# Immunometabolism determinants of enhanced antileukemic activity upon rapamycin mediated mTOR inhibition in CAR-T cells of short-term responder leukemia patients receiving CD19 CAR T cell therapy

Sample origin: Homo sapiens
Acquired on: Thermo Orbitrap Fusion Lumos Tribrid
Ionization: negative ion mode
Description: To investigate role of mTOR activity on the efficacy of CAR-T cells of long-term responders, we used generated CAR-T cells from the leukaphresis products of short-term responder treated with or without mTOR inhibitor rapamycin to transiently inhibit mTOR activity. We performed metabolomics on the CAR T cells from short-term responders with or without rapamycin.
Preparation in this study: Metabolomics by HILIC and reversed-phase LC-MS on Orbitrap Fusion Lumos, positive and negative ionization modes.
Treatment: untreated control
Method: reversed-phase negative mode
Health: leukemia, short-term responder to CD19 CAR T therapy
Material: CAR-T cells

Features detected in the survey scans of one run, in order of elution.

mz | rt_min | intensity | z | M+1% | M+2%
415.6484 | 1.40 | 4.7e5 | - | - | -
441.6827 | 1.40 | 3.2e5 | 1 | 8 | 66
439.6856 | 1.40 | 3.1e5 | - | - | -
409.6578 | 1.40 | 2.8e5 | - | - | -
417.6454 | 1.40 | 2.0e5 | - | - | -
418.6067 | 1.40 | 1.3e5 | - | - | -
437.6887 | 1.40 | 1.2e5 | - | - | -
416.6096 | 1.40 | 1.0e5 | - | - | -
181.9478 | 1.40 | 8.7e4 | - | - | -
323.7576 | 1.40 | 8.7e4 | - | - | -
445.6768 | 1.40 | 8.3e4 | - | - | -
420.6036 | 1.40 | 8.0e4 | - | - | -
434.5805 | 1.40 | 7.2e4 | - | - | -
241.7939 | 1.41 | 2.7e5 | - | - | -
243.7908 | 1.41 | 1.9e5 | - | - | -
321.7606 | 1.41 | 1.4e5 | - | - | -
194.8747 | 1.41 | 1.2e5 | - | - | -
128.8816 | 1.41 | 8.4e4 | - | - | -
188.9080 | 1.42 | 2.2e5 | - | - | -
186.8659 | 1.42 | 2.0e5 | - | - | -
277.7706 | 1.42 | 1.8e5 | 1 | 12 | 102
152.0026 | 1.42 | 1.7e5 | - | - | -
289.7442 | 1.42 | 9.2e4 | - | - | -
287.7471 | 1.42 | 9.0e4 | - | - | -
197.8948 | 1.42 | 8.6e4 | - | - | -
290.0887 | 1.42 | 7.3e4 | - | - | -
231.8635 | 1.44 | 5.6e5 | - | - | -
170.8710 | 1.44 | 1.6e5 | - | - | -
172.8680 | 1.44 | 9.9e4 | - | - | -
190.9050 | 1.44 | 8.6e4 | - | - | -
233.8606 | 1.45 | 1.9e5 | - | - | -
187.8739 | 1.45 | 1.5e5 | - | - | -
332.7967 | 1.45 | 1.1e5 | - | - | -
247.8582 | 1.45 | 9.1e4 | - | - | -
348.7914 | 1.45 | 8.1e4 | - | - | -
223.9019 | 1.45 | 9.7e4 | - | - | -
136.8947 | 1.46 | 1.2e5 | - | - | -
204.9024 | 1.47 | 1.2e5 | - | - | -
197.9022 | 1.48 | 4.2e5 | - | - | -
180.8999 | 1.48 | 2.3e5 | - | - | -
342.8253 | 1.48 | 2.1e5 | - | - | -
251.8224 | 1.48 | 1.7e5 | - | - | -
199.8990 | 1.48 | 1.3e5 | - | - | -
358.8201 | 1.48 | 1.1e5 | - | - | -
203.8445 | 1.49 | 2.1e5 | - | - | -
231.9317 | 1.49 | 1.8e5 | - | - | -
136.9099 | 1.49 | 1.4e5 | - | - | -
309.8799 | 1.49 | 1.1e5 | - | - | -
165.8443 | 1.49 | 9.8e4 | - | - | -
307.8564 | 1.49 | 9.7e4 | - | - | -
420.8416 | 1.49 | 7.5e4 | - | - | -
352.8540 | 1.50 | 3.5e5 | 1 | 9 | -
261.8510 | 1.50 | 3.2e5 | 1 | 12 | -
332.0310 | 1.50 | 1.8e5 | 2 | 23 | -
665.0696 | 1.50 | 1.4e5 | 1 | 22 | -
221.9027 | 1.50 | 1.3e5 | - | - | -
189.8708 | 1.50 | 1.1e5 | - | - | -
115.0038 | 1.50 | 9.7e4 | - | - | -
275.8799 | 1.50 | 9.1e4 | - | - | -
221.8425 | 1.51 | 1.8e5 | - | - | -
219.8629 | 1.51 | 1.7e5 | - | - | -
229.8744 | 1.51 | 1.3e5 | - | - | -
267.8481 | 1.51 | 1.1e5 | - | - | -
213.8733 | 1.51 | 1.0e5 | - | - | -
125.8733 | 1.52 | 6.7e5 | - | - | -
255.8224 | 1.52 | 6.7e5 | - | - | -
127.8704 | 1.52 | 4.0e5 | - | - | -
219.8456 | 1.52 | 2.7e5 | - | - | -
259.8163 | 1.52 | 2.3e5 | - | - | -
163.8975 | 1.52 | 2.1e5 | - | - | -
265.8511 | 1.52 | 1.7e5 | - | - | -
119.9075 | 1.52 | 1.6e5 | - | - | -
137.8991 | 1.52 | 1.2e5 | - | - | -
164.9274 | 1.52 | 9.8e4 | - | - | -
275.0885 | 1.52 | 9.6e4 | - | - | -
165.8945 | 1.52 | 7.4e4 | - | - | -
135.9021 | 1.53 | 3.8e5 | - | - | -
153.8687 | 1.53 | 2.7e5 | - | - | -
155.8658 | 1.53 | 1.6e5 | - | - | -
574.0595 | 1.54 | 4.3e5 | 1 | 19 | 5
248.9868 | 1.55 | 4.7e5 | - | - | -
159.8604 | 1.55 | 3.9e5 | - | - | -
136.8917 | 1.55 | 3.2e5 | - | - | -
250.9838 | 1.55 | 3.1e5 | - | - | -
288.9576 | 1.55 | 2.1e5 | - | - | -
135.8948 | 1.55 | 1.2e5 | - | - | -
253.9913 | 1.55 | 7.9e4 | - | - | -
346.9718 | 1.55 | 7.3e4 | - | - | -
146.0459 | 1.56 | 5.3e5 | 1 | 5 | -
372.9872 | 1.56 | 1.1e5 | - | - | -
262.0212 | 1.56 | 1.0e5 | - | - | -
344.9749 | 1.56 | 9.8e4 | - | - | -
458.0985 | 1.56 | 8.8e4 | - | - | -
251.9936 | 1.56 | 8.7e4 | - | - | -
276.0179 | 1.56 | 7.5e4 | - | - | -
278.0599 | 1.57 | 6.7e5 | 1 | 9 | 8
141.9126 | 1.57 | 6.0e5 | - | - | -
123.9464 | 1.57 | 6.0e5 | - | - | -
473.2973 | 1.57 | 5.8e5 | 1 | 17 | -
400.1396 | 1.57 | 5.6e5 | 1 | 13 | -
338.1395 | 1.57 | 5.4e5 | 1 | 10 | 27
207.0444 | 1.57 | 5.3e5 | - | - | -
351.1763 | 1.57 | 5.2e5 | 1 | 11 | 39
427.2919 | 1.57 | 4.5e5 | 1 | 18 | -
114.9342 | 1.57 | 4.5e5 | - | - | -
259.0155 | 1.57 | 4.2e5 | - | - | -
260.0233 | 1.57 | 3.4e5 | - | - | -
225.0546 | 1.57 | 3.4e5 | - | - | -
341.1474 | 1.57 | 3.0e5 | - | - | -
310.9872 | 1.57 | 2.9e5 | - | - | -
124.1219 | 1.57 | 2.8e5 | - | - | -
304.1784 | 1.57 | 2.6e5 | - | - | -
215.0257 | 1.57 | 2.5e5 | - | - | -
122.8942 | 1.57 | 2.1e5 | - | - | -
143.9096 | 1.57 | 1.9e5 | - | - | -
343.1438 | 1.57 | 1.9e5 | - | - | -
123.9020 | 1.57 | 1.7e5 | - | - | -
249.9946 | 1.57 | 1.6e5 | - | - | -
268.0312 | 1.57 | 1.5e5 | - | - | -
224.0470 | 1.57 | 1.4e5 | - | - | -
330.9461 | 1.57 | 1.4e5 | - | - | -
302.1627 | 1.57 | 1.4e5 | - | - | -
261.0125 | 1.57 | 1.4e5 | - | - | -
468.1270 | 1.57 | 1.3e5 | - | - | -
384.1448 | 1.57 | 1.3e5 | - | - | -
462.1613 | 1.57 | 1.3e5 | - | - | -
346.1728 | 1.57 | 1.2e5 | - | - | -
463.2688 | 1.57 | 1.2e5 | - | - | -
311.0554 | 1.57 | 1.2e5 | - | - | -
406.1269 | 1.57 | 1.2e5 | - | - | -
211.0388 | 1.57 | 1.0e5 | - | - | -
106.9437 | 1.57 | 1.0e5 | - | - | -
312.9840 | 1.57 | 9.8e4 | - | - | -
294.1495 | 1.57 | 9.7e4 | - | - | -
419.1641 | 1.57 | 9.3e4 | - | - | -
357.1839 | 1.57 | 9.2e4 | - | - | -
275.0102 | 1.57 | 8.6e4 | - | - | -
403.1479 | 1.57 | 8.5e4 | - | - | -
124.8912 | 1.57 | 7.9e4 | - | - | -
214.0179 | 1.57 | 7.8e4 | - | - | -
322.0233 | 1.57 | 7.7e4 | - | - | -
217.0227 | 1.57 | 7.6e4 | - | - | -
552.4209 | 1.57 | 7.5e4 | - | - | -
276.0646 | 1.57 | 7.3e4 | - | - | -
243.0211 | 1.57 | 7.2e4 | - | - | -
558.0641 | 1.58 | 6.8e5 | 1 | 18 | -
420.0987 | 1.58 | 3.8e5 | 1 | 19 | -
164.9571 | 1.58 | 3.7e5 | - | - | -
103.9202 | 1.58 | 2.8e5 | - | - | -
118.9269 | 1.58 | 2.7e5 | - | - | -
416.1558 | 1.58 | 2.6e5 | 1 | 23 | -
216.8538 | 1.58 | 2.1e5 | - | - | -
284.0260 | 1.58 | 1.6e5 | - | - | -
511.1009 | 1.58 | 1.5e5 | 1 | 18 | -
590.2251 | 1.58 | 1.2e5 | 1 | 25 | -
105.9359 | 1.58 | 1.0e5 | - | - | -
389.0033 | 1.58 | 9.6e4 | - | - | -
250.0652 | 1.58 | 9.5e4 | - | - | -
703.3097 | 1.58 | 7.5e4 | - | - | -
192.1093 | 1.58 | 7.3e4 | - | - | -
151.9414 | 1.58 | 7.3e4 | - | - | -
347.1617 | 1.58 | 7.2e4 | - | - | -
321.0160 | 1.59 | 2.9e5 | - | - | -
315.0501 | 1.59 | 2.8e5 | 1 | 10 | -
408.9627 | 1.59 | 1.0e5 | - | - | -
274.0480 | 1.59 | 8.3e4 | - | - | -
319.0269 | 1.59 | 8.1e4 | - | - | -
272.0525 | 1.60 | 2.0e5 | - | - | -
340.9749 | 1.60 | 1.5e5 | - | - | -
337.0319 | 1.60 | 7.7e4 | - | - | -
144.9235 | 1.61 | 5.5e5 | - | - | -
100.9337 | 1.61 | 4.8e5 | - | - | -
132.9235 | 1.61 | 3.0e5 | - | - | -
431.9776 | 1.61 | 1.6e5 | - | - | -
501.0709 | 1.61 | 1.2e5 | 1 | 23 | 24
485.1017 | 1.61 | 8.6e4 | - | - | -
190.8886 | 1.61 | 8.1e4 | - | - | -
524.0964 | 1.62 | 3.2e5 | 1 | 33 | -
173.9262 | 1.62 | 2.5e5 | - | - | -
134.8653 | 1.62 | 2.2e5 | - | - | -
560.0714 | 1.62 | 7.2e4 | - | - | -
166.0180 | 1.63 | 2.1e5 | - | - | -
592.0842 | 1.63 | 8.7e4 | - | - | -
411.9174 | 1.63 | 8.2e4 | - | - | -
207.8367 | 1.63 | 6.5e5 | - | - | -
404.0146 | 1.63 | 5.6e5 | 1 | 11 | 35
466.0147 | 1.63 | 3.9e5 | 1 | 17 | -
434.9442 | 1.63 | 3.7e5 | 1 | 36 | 28
422.9537 | 1.63 | 3.4e5 | 1 | 18 | 22
421.9462 | 1.63 | 3.3e5 | - | - | -
132.8679 | 1.63 | 3.1e5 | - | - | -
391.0161 | 1.63 | 2.1e5 | - | - | -
345.0111 | 1.63 | 1.5e5 | - | - | -
421.0058 | 1.63 | 1.4e5 | - | - | -
692.0735 | 1.63 | 1.3e5 | - | - | -
443.9865 | 1.63 | 1.0e5 | - | - | -
380.9872 | 1.63 | 9.9e4 | - | - | -
532.9212 | 1.63 | 9.8e4 | 1 | 38 | -
470.9207 | 1.63 | 9.8e4 | 1 | 38 | 70
116.9327 | 1.63 | 8.9e4 | - | - | -
116.9329 | 1.63 | 8.8e4 | - | - | -
241.8921 | 1.65 | 6.1e5 | - | - | -
670.0920 | 1.65 | 4.9e5 | 1 | 28 | 7
261.8509 | 1.65 | 4.5e5 | 1 | 12 | -
715.1007 | 1.65 | 4.0e5 | 1 | 24 | -
512.9600 | 1.65 | 3.6e5 | 1 | 29 | -
485.9735 | 1.65 | 2.3e5 | 1 | 20 | -
209.8337 | 1.65 | 2.0e5 | - | - | -
746.0303 | 1.65 | 2.0e5 | 1 | 42 | -
453.9887 | 1.65 | 1.7e5 | 1 | 20 | -
307.8562 | 1.65 | 1.6e5 | - | - | -
561.8999 | 1.65 | 1.4e5 | - | - | -
436.0512 | 1.65 | 1.3e5 | - | - | -
482.0307 | 1.65 | 1.2e5 | - | - | -
516.9029 | 1.65 | 1.1e5 | - | - | -
169.8341 | 1.65 | 1.1e5 | - | - | -
162.8936 | 1.65 | 1.0e5 | - | - | -
542.9497 | 1.65 | 1.0e5 | 1 | 51 | -
502.9314 | 1.65 | 1.0e5 | - | - | -
358.8195 | 1.65 | 1.0e5 | - | - | -
437.9507 | 1.65 | 1.0e5 | - | - | -
134.0472 | 1.65 | 1.0e5 | - | - | -
480.9494 | 1.65 | 9.2e4 | - | - | -
723.0033 | 1.65 | 9.1e4 | 1 | 51 | -
368.0376 | 1.65 | 9.1e4 | - | - | -
194.9244 | 1.65 | 8.3e4 | - | - | -
442.9772 | 1.65 | 8.2e4 | - | - | -
329.8386 | 1.65 | 7.6e4 | - | - | -
136.8946 | 1.65 | 7.4e4 | - | - | -
116.9334 | 1.65 | 7.4e4 | - | - | -
489.9340 | 1.65 | 7.3e4 | - | - | -
490.9781 | 1.65 | 1.5e5 | - | - | -
342.8252 | 1.65 | 1.4e5 | - | - | -
420.8414 | 1.65 | 1.3e5 | - | - | -
496.9440 | 1.65 | 1.1e5 | 1 | 44 | -
303.9136 | 1.65 | 9.3e4 | - | - | -
309.8796 | 1.65 | 8.8e4 | - | - | -
545.9057 | 1.65 | 8.2e4 | - | - | -
350.8581 | 1.65 | 8.2e4 | - | - | -
449.9768 | 1.65 | 8.2e4 | - | - | -
167.8367 | 1.65 | 7.3e4 | - | - | -
352.8535 | 1.66 | 6.0e5 | 1 | 9 | -
239.9031 | 1.66 | 2.6e5 | - | - | -
285.9085 | 1.66 | 1.6e5 | - | - | -
136.8629 | 1.66 | 9.3e4 | - | - | -
129.9364 | 1.67 | 2.1e5 | - | - | -
167.0211 | 1.69 | 2.3e5 | - | - | -
385.0917 | 1.69 | 2.3e5 | - | - | -
354.1621 | 1.69 | 1.9e5 | - | - | -
375.0628 | 1.69 | 1.2e5 | 1 | 25 | 37
633.2382 | 1.69 | 9.7e4 | - | - | -
662.1023 | 1.69 | 7.2e4 | - | - | -
196.1431 | 1.69 | 3.7e5 | 1 | 8 | -
488.9990 | 1.69 | 2.6e5 | 1 | 20 | -
118.9269 | 1.69 | 2.4e5 | - | - | -
384.1516 | 1.69 | 1.8e5 | - | - | -
273.9659 | 1.69 | 1.6e5 | - | - | -
386.0995 | 1.69 | 1.5e5 | 1 | 16 | -
458.0697 | 1.69 | 1.4e5 | - | - | -
540.0537 | 1.69 | 1.4e5 | - | - | -
101.9411 | 1.69 | 1.3e5 | - | - | -
429.1179 | 1.69 | 1.3e5 | - | - | -
322.1515 | 1.69 | 9.6e4 | - | - | -
339.0863 | 1.69 | 9.3e4 | - | - | -
344.1337 | 1.69 | 7.5e4 | - | - | -
130.0510 | 1.69 | 7.3e4 | - | - | -
231.9676 | 1.70 | 6.6e5 | - | - | -
213.8892 | 1.70 | 6.0e5 | - | - | -
171.9470 | 1.70 | 5.3e5 | - | - | -
157.0119 | 1.70 | 5.1e5 | - | - | -
243.9680 | 1.70 | 4.0e5 | 1 | 9 | -
215.8862 | 1.70 | 3.6e5 | - | - | -
223.9181 | 1.70 | 2.9e5 | - | - | -
188.9493 | 1.70 | 2.6e5 | - | - | -
201.0381 | 1.70 | 2.4e5 | - | - | -
239.9128 | 1.70 | 2.2e5 | - | - | -
259.8717 | 1.70 | 1.9e5 | - | - | -
146.9831 | 1.70 | 1.9e5 | - | - | -
208.9833 | 1.70 | 1.7e5 | - | - | -
196.9571 | 1.70 | 1.6e5 | - | - | -
461.9759 | 1.70 | 1.4e5 | - | - | -
350.8743 | 1.70 | 1.4e5 | - | - | -
178.9204 | 1.70 | 1.4e5 | - | - | -
218.9823 | 1.70 | 1.1e5 | - | - | -
144.9594 | 1.70 | 1.0e5 | - | - | -
228.9422 | 1.70 | 1.0e5 | - | - | -
145.0143 | 1.70 | 1.0e5 | - | - | -
225.9151 | 1.70 | 9.8e4 | - | - | -
228.0486 | 1.70 | 9.8e4 | - | - | -
189.9571 | 1.70 | 8.8e4 | - | - | -
267.0654 | 1.70 | 8.6e4 | - | - | -
384.0327 | 1.71 | 1.5e5 | - | - | -
273.9004 | 1.71 | 9.5e4 | - | - | -
190.9496 | 1.71 | 9.5e4 | - | - | -
369.0217 | 1.71 | 7.6e4 | - | - | -
147.0299 | 1.72 | 2.7e5 | - | - | -
255.8222 | 1.73 | 2.8e5 | - | - | -
114.0273 | 1.73 | 2.0e5 | - | - | -
259.8162 | 1.73 | 9.3e4 | - | - | -
257.9135 | 1.73 | 9.0e4 | - | - | -
129.0194 | 1.73 | 7.4e4 | - | - | -
359.9701 | 1.74 | 1.3e5 | - | - | -
535.1383 | 1.74 | 7.1e4 | - | - | -
337.9871 | 1.75 | 1.2e5 | - | - | -
112.0151 | 1.76 | 3.2e5 | - | - | -
350.9047 | 1.76 | 1.4e5 | - | - | -
195.0642 | 1.76 | 1.2e5 | - | - | -
367.9153 | 1.76 | 1.0e5 | - | - | -
595.0200 | 1.76 | 8.9e4 | - | - | -
611.0150 | 1.76 | 8.0e4 | - | - | -
274.9855 | 1.76 | 7.4e4 | - | - | -
558.1029 | 1.77 | 1.4e5 | - | - | -
542.1082 | 1.77 | 1.2e5 | - | - | -
349.9887 | 1.77 | 1.1e5 | - | - | -
284.9409 | 1.77 | 8.8e4 | - | - | -
435.0614 | 1.78 | 4.5e5 | 1 | 13 | -
253.0036 | 1.78 | 2.5e5 | - | - | -
315.0041 | 1.78 | 2.4e5 | - | - | -
319.9100 | 1.78 | 1.9e5 | - | - | -
103.9203 | 1.78 | 1.8e5 | - | - | -
321.9071 | 1.78 | 1.1e5 | - | - | -
133.0446 | 1.78 | 1.1e5 | - | - | -
457.0435 | 1.78 | 8.3e4 | - | - | -
337.9520 | 1.78 | 8.0e4 | - | - | -
543.0922 | 1.78 | 7.8e4 | - | - | -
292.9757 | 1.78 | 7.7e4 | - | - | -
456.0094 | 1.79 | 6.4e5 | 1 | 19 | -
345.9335 | 1.79 | 6.0e5 | 1 | 9 | -
249.9721 | 1.79 | 5.3e5 | 1 | 6 | -
112.0152 | 1.79 | 5.2e5 | - | - | -
435.0142 | 1.79 | 5.1e5 | 1 | 19 | -
217.0268 | 1.79 | 5.0e5 | 1 | 6 | -
316.9522 | 1.79 | 4.9e5 | 1 | 13 | -
177.0344 | 1.79 | 4.7e5 | - | - | -
247.9565 | 1.79 | 4.6e5 | 2 | 18 | -
291.9668 | 1.79 | 4.3e5 | - | - | -
442.0138 | 1.79 | 4.3e5 | 1 | 12 | -
393.8871 | 1.79 | 4.1e5 | - | - | -
543.9340 | 1.79 | 4.0e5 | 1 | 23 | -
447.0170 | 1.79 | 3.8e5 | 1 | 17 | 28
443.0026 | 1.79 | 3.8e5 | - | - | -
165.9873 | 1.79 | 3.7e5 | - | - | -
263.0324 | 1.79 | 3.6e5 | - | - | -
541.9857 | 1.79 | 3.5e5 | 1 | 23 | -
662.0433 | 1.79 | 3.4e5 | 1 | 38 | -
518.9020 | 1.79 | 3.3e5 | 1 | 28 | -
692.9727 | 1.79 | 2.8e5 | 1 | 44 | 13
487.9726 | 1.79 | 2.5e5 | 1 | 25 | -
151.0551 | 1.79 | 2.3e5 | - | - | -
176.0282 | 1.79 | 2.3e5 | - | - | -
265.9670 | 1.79 | 2.1e5 | - | - | -
132.0383 | 1.79 | 2.0e5 | - | - | -
513.0043 | 1.79 | 2.0e5 | 1 | 19 | -
412.0732 | 1.79 | 2.0e5 | - | - | -
144.9902 | 1.79 | 1.9e5 | - | - | -
196.0433 | 1.79 | 1.9e5 | - | - | -
189.9805 | 1.79 | 1.9e5 | 1 | 17 | -
400.0190 | 1.79 | 1.9e5 | - | - | -
563.9674 | 1.79 | 1.9e5 | 1 | 28 | -
565.9158 | 1.79 | 1.8e5 | 1 | 25 | -
409.0543 | 1.79 | 1.8e5 | - | - | -
640.0616 | 1.79 | 1.8e5 | 1 | 41 | -
684.0248 | 1.79 | 1.8e5 | 1 | 33 | -
295.9666 | 1.79 | 1.7e5 | - | - | -
292.0131 | 1.79 | 1.6e5 | - | - | -
468.9989 | 1.79 | 1.5e5 | - | - | -
532.8970 | 1.79 | 1.4e5 | 1 | 38 | 32
631.1133 | 1.79 | 1.3e5 | - | - | -
161.9925 | 1.79 | 1.2e5 | - | - | -
494.9250 | 1.79 | 1.2e5 | - | - | -
186.9858 | 1.79 | 1.1e5 | - | - | -
429.0442 | 1.79 | 1.1e5 | - | - | -
481.4556 | 1.79 | 1.1e5 | 2 | 86 | -
463.9955 | 1.79 | 1.0e5 | - | - | -
440.0145 | 1.79 | 9.8e4 | - | - | -
487.9255 | 1.79 | 9.6e4 | 1 | 35 | -
695.9808 | 1.79 | 8.9e4 | - | - | -
322.9248 | 1.79 | 8.0e4 | - | - | -
281.9377 | 1.79 | 8.0e4 | - | - | -
133.9975 | 1.79 | 7.8e4 | - | - | -
422.0012 | 1.79 | 7.8e4 | - | - | -
216.9747 | 1.79 | 7.5e4 | - | - | -
298.9657 | 1.79 | 7.5e4 | - | - | -
160.9847 | 1.79 | 7.4e4 | - | - | -
519.0809 | 1.79 | 7.3e4 | - | - | -
643.0695 | 1.79 | 7.2e4 | - | - | -
554.8786 | 1.79 | 7.2e4 | - | - | -
439.9840 | 1.81 | 4.3e5 | 1 | 15 | -
256.9722 | 1.81 | 3.5e5 | - | - | -
330.9727 | 1.81 | 2.2e5 | 1 | 16 | -
289.9677 | 1.81 | 2.1e5 | - | - | -
292.9559 | 1.81 | 2.0e5 | - | - | -
594.8976 | 1.81 | 1.9e5 | 1 | 27 | -
499.9286 | 1.81 | 1.8e5 | 1 | 27 | 34
470.4647 | 1.81 | 1.8e5 | 2 | 52 | -
714.9546 | 1.81 | 1.4e5 | 1 | 60 | -
456.9959 | 1.81 | 1.2e5 | - | - | -
278.9973 | 1.81 | 1.2e5 | - | - | -
187.9728 | 1.81 | 1.0e5 | - | - | -
248.9645 | 1.81 | 1.0e5 | - | - | -
